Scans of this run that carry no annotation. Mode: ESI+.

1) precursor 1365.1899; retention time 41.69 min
1340.9751 999
1336.2732 613
1334.0118 205
1331.3091 285
1329.6960 167
1328.9497 203
1327.0405 514
1319.7054 157
1315.5764 247
1305.4927 679
1299.7413 146
1296.4592 189
1293.4062 192
1277.6451 143
1229.4907 214
1227.8099 461
1212.1064 174
1195.9469 176

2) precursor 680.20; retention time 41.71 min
663.4167 999
661.2485 73
612.6992 167
611.7767 59
610.7056 264
554.7235 35
552.7972 80
544.7380 121
544.0338 55
542.7306 163
476.7310 32
474.8699 35

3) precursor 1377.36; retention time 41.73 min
1360.6379 343
1359.7274 136
1353.8907 999
1341.9585 234
1340.2091 175
1335.0902 414
1332.9717 373
1330.4261 77
1329.7335 83
1308.4792 196
1300.6606 318
1299.0582 289
1292.8931 121
1278.2148 192
1249.0076 84
1178.5234 69
855.7868 81
854.9192 68

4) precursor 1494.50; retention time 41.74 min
1479.3527 96
1475.8578 463
1466.5739 999
1464.3429 253
1460.4694 107
1458.4591 153
1457.6185 98
1452.3673 746
1446.4656 101
1424.9677 223
1397.5000 109
1395.7563 161
1378.4622 92
1364.0083 125
1359.3433 105
1288.6869 107
1103.8276 97
1040.0333 116

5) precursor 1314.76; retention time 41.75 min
1292.9861 147
1290.7826 262
1288.8752 999
1282.0658 571
1280.7170 226
1279.2900 291
1278.1917 165
1273.3317 189
1268.9540 191
1266.9417 138
1247.0878 216
1246.1287 142
1245.3894 328
1235.4694 142
1218.3654 190
1205.0575 136
1178.6448 198
1062.6147 151

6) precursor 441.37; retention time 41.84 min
427.2467 79
424.3269 63
423.2974 117
422.3011 62
412.2865 217
404.9657 105
398.3145 147
394.9401 61
384.9868 67
384.1703 214
382.9415 101
372.8954 203
372.1997 106
371.3435 92
324.8184 65
316.2492 198
315.2144 999
171.0001 66

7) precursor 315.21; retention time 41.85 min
296.7080 121
246.8074 60
245.8635 48
226.9702 42
188.9921 172
172.1191 142
170.9997 999

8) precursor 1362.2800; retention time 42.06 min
1342.7704 153
1339.8867 118
1339.1711 242
1337.3875 999
1336.5615 815
1334.2041 74
1331.9241 121
1328.5513 71
1326.5365 253
1323.9612 71
1296.0813 86
1292.4316 177
1291.0698 194
1288.2548 104
1259.3527 80
1258.2440 111
1220.6284 69
1190.6534 72

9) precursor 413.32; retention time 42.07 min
395.0258 38
352.8434 31
344.7914 243
302.2251 161
301.1508 999
218.7542 51
216.9127 39
188.9267 105
170.8944 81

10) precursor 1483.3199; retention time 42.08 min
1460.9150 134
1458.6254 70
1457.4924 376
1456.8104 999
1454.4127 344
1447.5273 103
1436.2296 754
1418.2911 99
1411.2531 86
1380.6055 113
1374.9773 260
1371.4570 240
1370.2922 126
1368.4414 79
1366.9216 117
1354.0616 79
1349.7584 211
1347.8767 69

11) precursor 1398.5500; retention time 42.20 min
1372.8481 919
1371.7208 774
1370.1116 999
1367.7881 686
1365.9382 615
1362.5974 578
1352.0972 169
1346.7125 115
1343.4465 82
1338.2867 73
1333.6326 859
1328.5299 186
1262.5952 112
1253.1302 80
1199.8674 95
1087.9177 85
883.9535 78
654.4725 72

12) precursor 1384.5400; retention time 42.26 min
1370.5948 114
1357.8018 676
1357.0234 327
1356.2603 999
1350.4203 137
1349.2290 456
1347.7723 343
1346.2456 845
1332.4955 142
1315.7208 256
1314.3745 159
1311.7212 249
1308.1234 357
1291.9099 127
1262.1927 113
1130.5710 100
1117.8549 428
1002.4060 94

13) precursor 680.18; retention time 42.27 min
663.5244 999
662.8839 347
661.4407 237
660.7949 78
634.8607 81
632.8576 87
620.8429 64
612.7973 338
611.7106 212
610.6957 559
562.8121 68
554.8059 52
552.7065 191
544.7321 331
543.7120 152
542.7311 346
484.7945 59
476.8923 81

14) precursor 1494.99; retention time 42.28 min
1480.8812 175
1477.1086 254
1470.2351 709
1468.9565 564
1467.6671 999
1466.6255 284
1465.1781 799
1462.9513 591
1450.3412 209
1444.2152 191
1443.1761 168
1434.7854 183
1396.2712 243
1390.9807 183
1378.2644 818
1217.7300 128
1077.4630 127
797.2994 186

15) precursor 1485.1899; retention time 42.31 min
1465.3583 127
1460.1714 194
1458.2339 115
1450.6206 706
1438.4252 247
1428.7169 173
1425.0355 999
1421.9413 640
1416.5294 101
1415.1888 99
1406.6019 109
1389.7546 139
1361.9934 87
1350.5454 92
1348.0645 97
1334.3904 98
1313.3750 120
1264.3970 100

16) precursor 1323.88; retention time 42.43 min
1321.8925 393
1302.3352 999
1299.7568 545
1293.2931 284
1290.3212 364
1287.5167 336
1286.6060 240
1282.6963 609
1281.9105 908
1279.6318 202
1278.7935 651
1277.1191 202
1260.3071 773
1253.7666 594
1251.9553 321
1234.4771 230
1186.4053 244
1098.9977 226

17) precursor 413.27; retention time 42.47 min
354.8975 32
352.7449 34
344.8043 153
302.2088 157
301.1536 999
216.9749 43
189.0353 102
170.9277 73

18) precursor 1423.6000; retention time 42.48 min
1422.0276 253
1402.4254 113
1399.5962 160
1396.9678 999
1393.7633 84
1378.5890 94
1376.7603 77
1374.7119 57
1372.9158 93
1370.1127 324
1368.8002 68
1364.6921 78
1355.9507 58
1354.5393 116
1338.4429 63
1302.0677 84
1140.9723 82
879.5861 66

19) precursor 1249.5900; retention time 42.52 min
1234.1051 155
1230.9795 243
1229.8167 388
1225.3384 320
1221.9797 999
1214.8942 323
1213.8066 664
1203.7002 200
1202.5173 283
1198.2197 144
1192.7410 146
1186.2581 192
1181.3232 250
1180.4041 442
1164.1349 207
1146.1769 474
1112.4773 208
1051.5627 252

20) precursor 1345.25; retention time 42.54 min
1327.3365 208
1326.2766 334
1318.0184 467
1311.4165 999
1309.9241 620
1308.1260 483
1299.9370 283
1297.4543 336
1278.6036 202
1256.9922 225
1242.7087 612
1225.9203 316
1208.5538 525
1207.3884 335
1135.0730 563
1035.4988 648
664.3721 343
663.4893 238

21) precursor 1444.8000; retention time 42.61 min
1425.8224 106
1424.6471 153
1416.0867 999
1412.0912 114
1409.9825 274
1398.4266 143
1380.3020 105
1376.1211 115
1374.3000 132
1365.9464 118
1350.0457 130
1348.9714 138
1344.0560 99
1331.9578 106
1241.3400 153
1202.0033 107
816.7374 97
610.9282 85

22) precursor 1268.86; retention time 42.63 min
1252.7080 307
1250.0861 384
1245.7446 616
1244.6244 578
1234.1853 368
1233.3157 699
1232.1461 463
1213.7971 370
1208.6333 398
1205.9948 314
1200.7106 999
1199.8497 856
1132.3555 635
1131.4911 441
1098.0784 403
1085.5392 332
1071.4442 364
1063.4240 634

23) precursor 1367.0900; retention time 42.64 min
1348.2405 83
1343.7333 91
1341.3826 962
1338.5441 999
1332.0864 152
1331.2600 109
1327.7126 443
1323.6727 104
1319.7323 102
1299.5762 78
1297.5811 109
1296.8643 70
1264.7458 162
1262.6357 87
1212.2500 64
1196.3588 114
1066.3320 88
599.2349 71

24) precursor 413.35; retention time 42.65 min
352.7973 32
344.9329 155
302.1021 147
301.1393 999
218.9202 37
216.8885 31
188.9819 87
170.9352 77

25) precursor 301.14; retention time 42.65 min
190.0295 104
188.9491 999
171.8920 80
170.9106 915

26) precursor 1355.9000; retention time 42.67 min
1337.3082 196
1332.9291 393
1329.8850 378
1327.7920 999
1324.9465 221
1319.5664 195
1310.5652 325
1287.5061 318
1286.5291 121
1285.6469 185
1276.4487 159
1270.5540 151
1239.4343 305
1229.8921 118
1223.5299 123
1218.0292 157
1082.6077 151
893.4646 120

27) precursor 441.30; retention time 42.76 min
423.0283 138
412.3065 96
398.1704 84
395.0900 92
384.1694 202
382.9034 176
381.0143 54
380.0639 71
372.8260 374
372.0165 101
324.8925 62
323.0069 84
316.2147 162
315.1379 999
304.0137 61
258.8517 75
226.9428 68
170.9825 70

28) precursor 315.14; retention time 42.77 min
297.2099 75
256.9173 51
246.9622 741
221.1613 66
188.9939 507
178.1089 80
170.9453 999
166.9009 52
165.0834 42

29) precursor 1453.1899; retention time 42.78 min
1429.4160 999
1428.4192 223
1419.9542 248
1417.3705 244
1411.2646 189
1407.2346 122
1406.1268 204
1405.4240 719
1404.2855 985
1403.1832 274
1396.5776 954
1383.7827 198
1378.8180 442
1349.9636 122
1348.0458 575
1316.3367 231
1315.1830 201
1190.7444 154

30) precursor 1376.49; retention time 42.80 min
1358.9141 51
1354.4606 86
1353.2395 222
1352.4852 999
1351.6592 208
1349.4824 53
1348.3728 166
1341.6174 105
1340.4934 63
1337.0007 447
1307.6984 54
1306.3949 85
1284.1793 52
1278.2881 45
1239.4041 50
1238.4004 48
1171.4512 52
1170.2206 43

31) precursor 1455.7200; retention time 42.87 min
1434.1874 48
1430.6608 94
1424.6156 184
1422.8986 75
1421.2350 66
1418.1132 49
1417.0962 376
1408.1929 110
1406.4669 49
1399.2328 999
1388.0186 79
1386.0601 94
1352.2618 60
1330.6566 111
1322.0549 63
1318.6775 50
1159.8650 56
1134.3962 55

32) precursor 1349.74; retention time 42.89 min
1334.4670 190
1333.1536 123
1331.0002 121
1326.8448 288
1325.6094 139
1316.6099 999
1315.2238 803
1314.3831 179
1311.8452 223
1308.9883 137
1302.5580 126
1280.4155 249
1277.9105 114
1248.0607 225
1239.3615 182
1211.8796 262
1180.2175 206
685.5396 665

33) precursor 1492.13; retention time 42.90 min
1475.0403 96
1456.9248 843
1449.1643 246
1448.0248 276
1444.0808 107
1438.3967 184
1435.5624 100
1428.7625 87
1424.3075 130
1390.0114 215
1388.5732 103
1387.3867 88
1327.0847 999
1321.2175 93
1257.0837 178
1225.5776 129
1105.2272 501
685.4811 97

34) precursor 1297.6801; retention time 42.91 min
1285.8011 468
1278.9165 282
1274.8906 771
1274.0703 638
1272.6057 303
1268.2222 578
1264.2046 755
1262.9763 170
1262.1753 358
1260.9492 195
1257.8094 185
1253.9077 653
1229.8513 240
1228.5260 999
1227.5426 141
1170.6625 288
1160.6287 145
1114.5090 180

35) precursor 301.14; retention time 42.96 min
190.0500 100
189.0383 999
172.0951 46
170.9447 972

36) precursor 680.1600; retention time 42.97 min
663.3062 999
661.4451 144
633.9372 68
632.8196 103
620.9151 62
612.7946 480
611.8016 197
610.7370 585
560.6873 58
554.8132 68
553.7205 54
552.8314 135
550.8519 69
544.6582 346
542.7532 330
476.7378 87
474.8906 51
408.9535 72

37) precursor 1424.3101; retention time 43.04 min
1422.1039 322
1399.8485 756
1396.1666 999
1395.3687 441
1393.6852 421
1392.2511 777
1389.3352 124
1388.5845 109
1386.9000 358
1379.6118 111
1372.2289 230
1332.9393 133
1330.2528 123
1287.1052 130
1277.5529 169
1242.5140 166
1221.2847 123
1187.8627 121

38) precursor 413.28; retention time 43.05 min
354.7051 31
344.8549 158
302.1938 143
301.1386 999
189.0049 95
170.9136 76

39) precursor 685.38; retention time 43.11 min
638.7869 46
617.7629 31
616.7827 111
615.8784 71
548.7388 84
431.1066 127
430.0886 334
429.0518 999
358.7556 53
356.0396 69
355.0865 210
342.9948 73
342.0597 147
341.0438 422
281.0961 35
267.0128 46

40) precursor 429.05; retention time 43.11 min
359.8487 31
358.6904 119
342.1170 186
341.0339 999

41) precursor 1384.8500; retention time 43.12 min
1361.6693 200
1360.1509 213
1357.0470 469
1355.3381 576
1351.3213 121
1350.3278 82
1349.0334 145
1348.1506 999
1346.1547 111
1337.6990 155
1320.8712 89
1316.4861 100
1315.6516 106
1313.4120 110
1280.5553 251
1259.1299 92
1200.2542 87
1149.1177 88

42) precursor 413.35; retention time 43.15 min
353.0210 30
344.7385 172
302.2407 141
301.1624 999
216.9131 32
189.0169 98
170.8826 71

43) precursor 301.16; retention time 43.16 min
190.0166 144
189.0333 983
171.9906 92
170.9702 999

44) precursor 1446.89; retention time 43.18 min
1429.3534 39
1423.6909 35
1421.3073 999
1420.0721 221
1414.3077 251
1412.8229 80
1410.6649 365
1400.1080 243
1397.2017 103
1346.1873 39
1343.9453 59
1334.0120 39
1310.6062 41
1308.6962 31
1285.0364 41
1241.2629 69
842.3265 32

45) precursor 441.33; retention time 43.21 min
423.0771 138
404.9884 82
394.9605 86
384.1904 172
382.9569 227
382.1013 66
380.9675 72
373.9163 94
372.8101 507
324.9253 89
323.0073 61
316.0956 130
315.1473 999
306.1625 154
303.9580 71
258.7869 81
246.9190 66
170.9389 81

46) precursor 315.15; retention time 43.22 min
246.9265 334
209.1934 34
189.8763 125
188.9986 196
171.9966 94
170.9318 999
167.1438 74
165.1956 143
149.0049 74

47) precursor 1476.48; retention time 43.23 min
1456.7188 87
1452.1552 999
1439.5713 514
1435.7250 121
1432.9657 96
1432.2974 329
1418.3595 246
1415.3475 150
1407.2623 99
1406.4474 129
1402.3779 157
1393.9874 59
1369.5389 84
1368.6226 100
1365.0864 93
1338.2983 119
1313.9192 59
1297.4010 60

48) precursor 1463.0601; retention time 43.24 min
1445.1267 100
1437.8527 157
1434.2250 432
1432.3546 145
1430.4586 481
1429.6816 999
1428.9375 112
1428.0511 95
1426.9930 119
1415.7153 204
1411.0048 670
1394.4962 252
1375.6519 87
1370.6637 144
1361.6321 137
1326.6455 130
1274.6941 122
1098.7168 94

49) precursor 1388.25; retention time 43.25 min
1370.5178 138
1369.1595 487
1365.5394 245
1363.6519 659
1362.8462 764
1358.9929 560
1357.6826 663
1353.4032 154
1352.6732 671
1351.2764 999
1330.4099 608
1318.3984 178
1287.7501 181
1252.3340 380
1140.5057 146
965.2965 138
956.1871 135
832.8735 155

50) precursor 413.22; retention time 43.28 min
353.0640 35
344.8809 131
302.2187 141
301.1490 999
216.8930 34
189.0179 104
170.9485 74

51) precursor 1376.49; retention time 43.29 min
1374.7394 81
1360.8927 86
1357.2670 83
1355.6265 203
1352.1616 133
1350.1620 89
1345.6135 346
1340.8097 111
1339.5928 93
1332.7448 463
1331.4797 124
1328.8494 999
1308.8826 103
1306.8967 441
1280.6948 202
1241.2064 73
1203.4495 73
841.3958 105

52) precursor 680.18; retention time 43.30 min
663.3099 999
661.6334 123
660.9280 64
633.7365 69
632.8309 90
620.7460 67
612.7372 310
611.7153 122
610.7471 437
560.7681 81
554.7280 96
552.9072 106
550.8917 68
544.7976 226
544.0820 127
542.9130 182
496.8098 64
408.9270 89

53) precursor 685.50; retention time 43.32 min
638.8600 47
617.7593 35
616.7549 100
615.7269 50
558.7712 32
548.8630 89
548.1567 31
431.1248 142
430.0527 376
429.0473 999
358.9019 45
356.1148 41
355.0866 184
343.1108 83
342.0935 124
341.0490 464
325.0455 34
267.1169 49

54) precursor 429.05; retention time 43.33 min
359.8351 36
358.6655 144
342.0233 240
341.0371 999

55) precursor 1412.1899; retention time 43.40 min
1396.2516 165
1387.3295 156
1382.8317 150
1377.1375 295
1376.3362 493
1373.2203 212
1365.2081 171
1361.6147 999
1354.3970 220
1332.7932 420
1326.3992 268
1298.2629 186
1284.2239 771
1277.0851 239
1274.2660 145
1139.7678 150
1023.8641 242
881.0763 162

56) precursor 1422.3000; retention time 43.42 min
1398.1927 102
1395.8512 999
1395.1266 455
1389.5431 137
1388.4089 77
1387.2632 103
1386.6108 200
1385.9457 122
1380.0728 631
1377.9143 577
1373.1819 105
1359.7112 149
1355.2769 89
1354.4011 81
1352.4587 110
1351.2271 87
1319.8834 154
1189.9617 77

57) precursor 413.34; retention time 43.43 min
352.9534 38
344.8551 151
302.1269 157
301.1494 999
218.9402 44
216.9445 30
189.0533 88
170.9314 62

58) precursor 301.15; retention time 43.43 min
189.9740 67
188.9913 879
171.9739 101
170.9991 999

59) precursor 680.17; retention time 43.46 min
663.5385 999
662.6693 315
661.3026 353
634.9025 112
633.5936 103
632.7430 110
612.8633 404
611.8376 257
610.7336 826
564.7841 162
554.7082 117
552.8448 163
544.8852 227
544.0203 187
542.8123 349
496.7962 90
476.6884 116
408.9648 131

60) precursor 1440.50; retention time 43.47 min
1430.1639 108
1428.0133 102
1421.3030 201
1420.3820 144
1415.4508 128
1413.0729 155
1411.3431 999
1405.4414 698
1400.5573 95
1393.0747 140
1372.3562 182
1370.5327 120
1354.0255 92
1342.1272 165
1341.2352 135
1339.5542 153
1241.5947 115
1193.1310 117

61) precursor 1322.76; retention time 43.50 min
1300.4535 999
1299.3280 367
1297.7678 650
1288.0128 185
1286.8517 745
1275.4797 193
1260.3828 89
1253.9879 164
1252.6100 184
1237.0635 86
1220.9556 84
1219.1163 81
1192.3322 117
1186.5779 209
1138.7285 95
1127.9443 236
982.5161 87
508.4900 124

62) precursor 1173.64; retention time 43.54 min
1155.2249 822
1150.5510 272
1139.6136 733
1138.7670 768
1137.7769 366
1127.7219 349
1126.6935 348
1117.7155 364
1115.7755 291
1113.4712 508
1105.6578 651
1104.5864 999
1099.5160 310
1055.7173 264
1046.6238 661
1036.6018 612
990.4620 282
967.9373 382

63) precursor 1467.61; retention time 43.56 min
1448.6986 74
1445.6086 88
1442.0957 999
1440.1613 372
1437.4762 299
1436.5610 65
1434.1487 83
1432.5905 409
1431.2714 617
1427.8491 154
1410.9078 48
1396.4061 78
1364.0574 53
1351.8528 67
1347.7263 79
1329.1393 61
1268.1382 50
1219.6376 75

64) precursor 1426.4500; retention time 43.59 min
1409.5050 274
1407.4894 242
1401.4686 174
1400.3431 841
1398.7567 743
1395.9932 999
1384.8634 767
1383.2264 185
1381.8506 283
1324.4099 200
1321.8605 280
1305.4810 378
1297.4410 542
1294.0132 271
1292.2161 152
1288.3911 224
1244.5483 219
1166.5310 267

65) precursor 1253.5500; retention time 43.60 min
1236.0259 524
1229.9600 261
1222.4310 419
1219.5294 501
1218.5173 453
1217.6797 675
1197.4846 457
1194.8745 265
1188.5115 263
1183.9321 700
1150.4476 292
1149.5997 340
1133.3558 261
1118.6514 317
1116.4656 358
1095.6300 694
1070.5078 258
981.1923 999

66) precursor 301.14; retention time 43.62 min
190.0455 116
189.0010 999
171.9969 34
170.8759 882

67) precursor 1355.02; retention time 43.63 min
1336.1656 442
1335.0482 809
1330.5190 919
1324.4119 570
1297.2904 324
1292.0609 999
1287.1782 309
1279.0039 443
1250.6556 371
1239.6711 470
1232.4899 407
1229.7053 434
1224.7488 324
1223.6846 584
1169.3062 329
1156.7346 313
1117.1604 416
854.4436 408

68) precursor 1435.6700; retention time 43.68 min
1411.4701 270
1408.0522 448
1383.6414 692
1373.3998 723
1368.4108 305
1367.2935 631
1361.6343 272
1353.0596 326
1343.0861 372
1337.2435 999
1336.2631 253
1319.6780 241
1298.9980 345
1266.1853 246
1241.6671 250
1223.8813 230
948.7590 235
609.4615 235

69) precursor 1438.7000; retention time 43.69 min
1420.4628 127
1413.3024 999
1411.1271 85
1404.0936 221
1403.1328 165
1402.0084 468
1392.1711 500
1384.8102 95
1371.6190 421
1361.8142 149
1308.4263 135
1300.5659 79
1205.6144 76
1204.6252 82
1198.0115 190
1163.8873 90
1156.4200 77
1002.3547 77

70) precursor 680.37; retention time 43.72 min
663.3207 999
661.2776 50
632.8342 39
622.8887 62
612.7920 170
611.9684 104
610.8049 260
567.0090 33
564.7626 40
562.6954 44
552.8008 40
544.8559 148
543.8650 45
542.7518 90
496.8737 32
408.8846 40

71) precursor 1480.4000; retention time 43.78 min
1470.6858 53
1463.4293 53
1455.8138 502
1455.0205 999
1452.1302 572
1448.7257 155
1446.6925 76
1444.6481 52
1442.6943 82
1435.5876 673
1432.1373 662
1415.6907 504
1376.0947 58
1344.4183 51
1251.2552 59
1093.7756 57
1025.8081 69
712.9207 56

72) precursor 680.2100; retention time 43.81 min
663.3076 999
661.4927 122
634.7237 47
633.7121 48
632.8764 65
622.9515 99
620.8118 51
612.8602 304
611.8111 106
610.7647 414
564.8836 54
562.8596 65
553.9087 49
552.6883 87
544.8703 220
543.7084 54
542.7650 200
476.7659 62

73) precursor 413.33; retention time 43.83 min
352.8394 37
344.8912 127
302.2097 155
301.1493 999
189.0406 108
171.0018 78

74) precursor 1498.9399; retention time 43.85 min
1478.6285 188
1474.0488 103
1472.3795 48
1470.1615 999
1466.2888 115
1464.0546 117
1463.0728 586
1460.0138 444
1458.7788 459
1449.3326 37
1428.6987 51
1425.4117 45
1362.9258 43
1362.1058 123
1337.8926 51
1248.8262 97
1186.6438 36
923.7209 58

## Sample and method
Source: Pelagomonas sp.
Mass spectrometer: LTQ XL
Preparation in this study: Total lipid extracts of phytoplankton cultures analysed by LC-MS on an LTQ XL in positive ion mode.
Study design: Total lipid extracts of five marine eukaryotic phytoplankton cultures were profiled by intact polar lipid mass spectrometry in positive mode. The design compares lipid profiles across different phytoplankton species, with one Pelagomonas culture grown without iron.
Extract: total lipid extract
Strain: CCMP1756
Method: LTQ XL, positive mode
Medium: iron-free medium
Dataset: Eukaryotic marine phytoplankton cultures total lipid extracts positive mode
